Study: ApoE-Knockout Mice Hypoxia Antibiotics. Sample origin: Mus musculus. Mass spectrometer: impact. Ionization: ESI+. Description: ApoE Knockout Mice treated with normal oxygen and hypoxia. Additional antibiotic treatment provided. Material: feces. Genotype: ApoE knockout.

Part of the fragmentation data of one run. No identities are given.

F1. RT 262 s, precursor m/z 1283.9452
104.107 9
184.073 100
185.077 8
487.275 3
506.361 2
524.369 38
525.372 16
526.375 2
546.350 7
547.357 3
758.568 19
759.572 9
760.584 13
761.584 7
1281.929 9
1283.945 6

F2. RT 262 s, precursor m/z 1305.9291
104.106 17
125.000 5
146.983 12
184.073 100
185.075 12
186.075 4
341.307 6
366.139 8
487.281 18
488.282 7
506.365 4
524.312 4
524.370 44
525.379 10
526.377 5
538.378 7
546.352 59
547.349 20
548.361 7
597.484 4
721.477 11
722.483 7
723.496 8
739.422 4
780.551 40
781.557 12
782.565 36
783.564 22
784.578 18
785.592 6
786.612 6
806.557 4
1069.636 4
1070.707 4
1303.913 13
1305.928 20

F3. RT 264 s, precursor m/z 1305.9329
86.098 6
104.104 24
142.951 5
146.982 13
147.988 6
184.073 100
185.077 11
186.075 5
204.089 10
205.084 5
366.135 7
487.281 20
488.284 7
507.362 8
524.368 40
525.375 11
538.365 7
546.349 72
547.354 24
548.348 5
550.365 6
575.514 6
721.477 22
723.498 5
758.559 6
780.549 27
781.549 15
782.574 37
783.464 5
783.572 16
784.575 23
785.576 9
786.588 9
1069.731 6
1303.911 9
1305.920 16

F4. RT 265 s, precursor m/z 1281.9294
104.105 11
183.889 3
184.006 4
184.073 100
185.077 13
198.087 4
299.195 3
366.102 3
487.280 7
506.326 3
524.371 42
525.372 11
546.353 16
547.359 7
551.396 4
573.383 3
696.475 3
721.481 6
729.494 3
754.538 4
755.444 3
755.498 4
755.876 3
756.537 5
758.566 18
759.569 12
760.585 14
761.534 4
761.587 5
780.534 4
782.521 4
784.568 3
804.545 4
805.542 4
1278.903 4
1281.925 11

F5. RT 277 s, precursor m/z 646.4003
163.001 3
165.089 5
166.095 2
187.070 3
199.021 12
469.365 100
470.367 40
471.372 7
627.387 3
628.387 3
646.403 7

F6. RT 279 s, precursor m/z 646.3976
165.092 4
166.095 3
167.095 2
187.074 2
199.020 21
200.026 3
217.027 2
451.351 2
468.358 3
469.364 100
470.290 2
470.367 43
471.375 10
627.387 3
646.403 5

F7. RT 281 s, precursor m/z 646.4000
130.066 3
162.999 2
165.092 2
184.073 9
189.075 2
199.020 12
217.035 2
468.355 3
469.364 100
470.366 32
471.374 6
627.385 2
646.398 8

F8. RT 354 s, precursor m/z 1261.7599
97.023 2
117.067 2
126.052 6
127.036 2
138.053 4
144.065 7
145.088 2
168.063 4
169.067 4
184.072 4
186.075 44
187.079 6
204.087 81
205.089 10
206.091 3
222.097 2
264.273 4
351.181 2
366.139 100
367.097 3
367.143 10
368.145 5
536.507 3
554.508 5
555.512 2
572.519 5
573.523 4
782.563 2
1057.603 2

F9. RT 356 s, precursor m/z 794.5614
81.068 2
86.097 6
98.987 3
104.106 3
111.120 2
124.999 4
144.068 2
146.981 21
164.993 6
184.074 100
185.078 13
186.078 3
198.090 2
239.244 3
526.334 2
587.505 3
590.506 3
591.513 4
591.545 4
609.492 3
610.483 4
611.497 5
612.564 3
613.516 4
621.489 4
623.497 3
721.484 3
735.487 4
737.501 3
738.526 2
745.480 3
747.497 3
780.543 3
791.534 3
792.580 6
794.551 6

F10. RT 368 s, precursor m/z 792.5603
124.999 3
146.981 14
164.994 3
184.073 100
185.076 11
186.079 6
589.523 2
611.502 3
612.575 2
613.474 2
613.512 4
621.494 2
731.500 2
732.500 3
737.474 2
737.509 2
745.483 2
789.612 3
790.609 2
792.563 2

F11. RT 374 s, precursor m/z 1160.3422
125.001 5
146.981 19
167.069 5
184.073 100
187.989 5
486.293 5
524.305 5
572.478 6
597.490 18
598.432 7
598.485 10
696.478 5
721.475 11
722.475 7
723.492 9
724.486 8
754.533 13
758.580 5
760.533 5
772.600 5
773.554 5
780.473 9
780.553 52
781.553 20
782.564 19
783.555 7
784.358 5
784.464 5
784.566 11
793.559 5
804.551 7
806.475 5
806.546 6
806.622 8
809.607 5
810.211 5

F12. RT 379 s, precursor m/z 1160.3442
86.095 13
93.073 5
146.981 23
164.992 10
184.073 100
184.116 5
185.071 8
271.722 5
571.497 5
597.404 6
597.481 15
598.490 11
621.478 5
623.508 6
624.515 7
721.481 22
722.485 11
723.461 7
724.493 5
745.486 5
754.538 5
755.536 5
756.523 6
758.557 10
759.580 15
780.433 5
780.549 54
781.553 30
782.559 21
783.578 5
784.588 9
786.596 5
804.546 10
805.550 10
806.565 7
807.567 5

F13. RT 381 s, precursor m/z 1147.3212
87.093 3
124.994 3
146.980 9
147.983 6
184.073 100
185.076 11
198.090 3
575.510 3
576.503 4
577.512 4
578.511 4
597.488 8
598.482 4
695.463 4
696.469 4
721.478 11
722.479 6
723.498 3
724.485 5
734.564 6
745.482 3
754.528 5
755.480 3
755.542 7
756.541 4
757.784 3
758.569 12
759.429 4
759.570 7
760.570 4
780.462 4
780.547 16
781.551 15
782.564 5
783.574 8
947.749 3

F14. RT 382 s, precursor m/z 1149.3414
86.093 4
87.086 3
98.987 3
146.981 11
184.073 100
185.074 12
368.190 3
478.934 3
571.470 3
597.479 6
598.479 7
599.495 3
695.464 6
721.483 9
723.496 7
724.502 3
732.551 4
751.531 3
754.541 15
755.534 3
756.556 4
758.567 13
759.573 9
760.569 7
761.571 4
780.369 4
780.503 7
780.553 27
781.386 4
781.556 18
782.559 11
783.581 9
784.574 6
804.556 6
805.566 6
806.555 5

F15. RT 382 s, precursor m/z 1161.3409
61.055 4
86.100 5
146.980 9
163.157 4
183.868 4
184.073 100
185.078 9
198.086 7
204.087 4
312.210 4
575.504 4
577.527 3
597.482 8
598.503 5
624.502 4
695.448 4
721.471 14
722.493 12
723.499 9
754.534 7
758.530 5
758.569 14
759.586 3
761.600 7
773.505 4
780.552 27
781.470 4
781.555 12
782.565 9
783.565 13
784.565 8
806.421 4
806.561 9
807.572 8
808.582 4
829.524 4

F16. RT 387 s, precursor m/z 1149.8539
86.097 6
125.002 5
146.982 14
184.073 100
185.075 6
497.355 6
500.306 6
550.490 4
575.498 6
597.414 6
597.481 11
598.257 5
598.489 7
695.463 5
721.474 13
722.487 5
723.491 7
724.503 4
732.550 5
754.487 5
754.535 4
755.539 8
756.518 5
758.574 18
759.576 13
760.504 4
760.579 10
761.573 5
768.562 6
778.941 5
780.409 5
780.550 28
781.555 25
782.561 21
783.583 4
805.544 5

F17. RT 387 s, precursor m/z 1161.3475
124.997 5
146.982 23
164.989 9
183.911 4
184.073 100
188.011 4
528.337 4
576.508 6
597.481 12
598.469 8
621.488 5
626.514 4
721.474 7
723.490 10
736.502 5
744.793 4
754.533 11
755.543 7
758.569 15
759.561 6
780.042 5
780.440 5
780.547 29
781.557 16
782.560 21
783.569 6
784.513 7
784.574 8
785.580 6
804.562 6
805.571 4
806.566 17
807.565 4
808.592 6
810.579 5
1156.588 5

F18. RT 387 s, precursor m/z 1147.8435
86.096 9
124.997 5
146.984 8
157.089 4
164.985 4
184.073 100
185.073 6
199.086 4
231.148 4
267.159 4
577.525 4
595.484 4
597.496 11
598.497 5
695.447 5
696.453 4
721.477 15
722.482 8
724.513 6
732.551 6
754.523 10
755.541 9
756.566 5
758.392 4
758.486 5
758.563 17
759.576 7
760.573 11
774.577 6
780.549 26
781.553 11
782.501 6
782.563 16
783.575 4
804.568 6
806.541 7

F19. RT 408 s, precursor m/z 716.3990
96.088 5
97.066 4
98.985 5
111.046 7
115.958 4
119.084 81
120.089 19
125.126 4
129.058 16
133.065 12
135.082 7
155.014 4
171.010 6
181.102 4
184.073 100
185.088 6
187.122 5
197.018 5
201.117 6
211.107 5
221.097 5
222.111 4
237.095 12
237.141 4
253.125 12
263.112 6
303.180 10
304.186 12
313.188 4
328.289 4
381.196 4
395.216 6
497.212 4
577.518 9
699.375 8
713.490 8

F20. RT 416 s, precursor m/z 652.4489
95.074 4
134.061 3
136.046 4
162.090 5
178.122 3
184.073 7
190.118 6
217.146 4
218.154 100
219.156 20
220.156 4
264.265 6
266.279 3
282.277 8
298.203 3
351.341 4
352.211 4
371.243 3
391.236 4
434.752 5
435.242 10
435.299 85
436.302 26
437.073 4
437.277 5
437.316 6
443.328 4
495.305 4
636.344 4
637.420 3
649.489 3
650.433 4

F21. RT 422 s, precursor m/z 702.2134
86.096 6
167.054 8
184.073 100
185.075 12
223.063 61
224.063 15
225.045 22
226.041 11
239.095 7
266.997 8
281.052 15
285.011 24
286.010 7
297.082 10
299.063 57
300.063 22
301.063 9
303.021 12
317.071 5
341.021 19
342.022 7
342.985 6
355.070 73
356.070 35
357.066 24
359.027 41
360.029 20
361.027 15
362.029 6
371.102 18
372.106 9
373.079 12
429.089 16
430.089 10
431.086 6
445.119 6

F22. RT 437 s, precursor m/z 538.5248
105.073 7
121.098 8
129.072 7
140.066 9
173.005 7
181.161 7
182.154 7
186.216 9
192.171 7
211.184 9
236.242 10
239.250 8
240.274 6
250.250 7
252.273 23
253.269 10
264.268 100
265.270 22
266.279 11
281.291 27
282.276 89
283.281 18
284.291 16
290.290 7
299.305 17
300.285 14
309.120 7
311.305 6
329.255 7
441.224 7
480.299 7
497.282 17
498.267 6
499.291 9
502.511 7
536.235 8

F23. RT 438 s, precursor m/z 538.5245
96.082 6
97.067 6
111.110 6
119.084 5
123.096 6
159.120 8
192.970 5
203.162 6
225.243 5
236.241 10
237.245 9
248.247 5
252.270 19
253.195 4
256.254 4
264.267 69
265.273 11
270.283 9
272.294 5
281.291 14
282.181 6
282.213 4
282.280 100
283.282 23
284.292 7
299.270 4
299.305 8
300.285 9
310.316 5
354.334 4
365.186 6
497.296 4
498.289 3
502.477 3
536.282 5
536.568 5

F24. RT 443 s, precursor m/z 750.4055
117.092 15
125.001 11
136.046 8
141.091 9
146.978 18
147.020 7
147.100 10
158.964 7
164.988 9
165.093 12
184.074 100
185.081 16
188.104 8
238.173 9
361.273 9
398.307 7
405.248 11
429.245 8
512.821 8
576.377 7
631.476 7
635.882 9
646.415 8
680.621 10
684.460 7
695.465 11
696.375 9
709.376 78
710.384 53
711.166 8
711.374 47
711.525 9
712.389 27
718.033 8
734.223 8
748.605 7

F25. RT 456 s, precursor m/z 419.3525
95.083 5
99.046 6
111.039 5
125.058 14
141.057 5
153.054 100
154.061 12
155.057 5
167.072 4
267.208 5
417.241 3
419.351 11

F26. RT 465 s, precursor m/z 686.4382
117.093 8
165.083 7
166.095 7
233.178 7
254.253 7
256.223 7
268.019 7
282.274 17
300.066 7
300.287 10
302.210 6
341.017 6
356.025 5
356.071 6
359.031 16
360.031 7
389.251 8
429.091 8
431.107 9
438.286 8
489.316 6
549.495 11
584.870 8
611.554 6
616.562 7
622.411 6
670.868 9
684.427 10
684.895 4
686.437 100

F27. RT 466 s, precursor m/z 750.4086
145.090 8
146.979 10
165.086 8
184.037 6
184.073 16
207.066 7
236.155 8
263.184 7
283.289 7
404.231 7
475.355 6
495.310 7
545.381 9
554.089 7
571.461 5
597.498 7
600.051 8
613.417 8
640.375 6
679.594 5
693.350 9
695.444 4
709.384 100
710.310 5
710.387 39
711.318 5
711.377 38
712.388 17
747.535 8
747.588 5
748.534 4

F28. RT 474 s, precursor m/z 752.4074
115.063 8
120.964 8
133.087 8
146.984 21
164.990 9
177.115 7
184.074 26
186.078 8
189.110 9
199.089 8
204.150 10
237.221 12
241.123 7
243.119 8
299.175 7
389.253 6
486.811 8
549.483 18
563.375 9
570.469 7
571.462 19
573.470 6
685.404 7
694.344 8
695.443 12
695.459 6
696.474 6
709.380 100
709.872 8
710.268 6
710.377 73
711.278 6
711.377 91
712.384 37
750.387 6
750.827 7
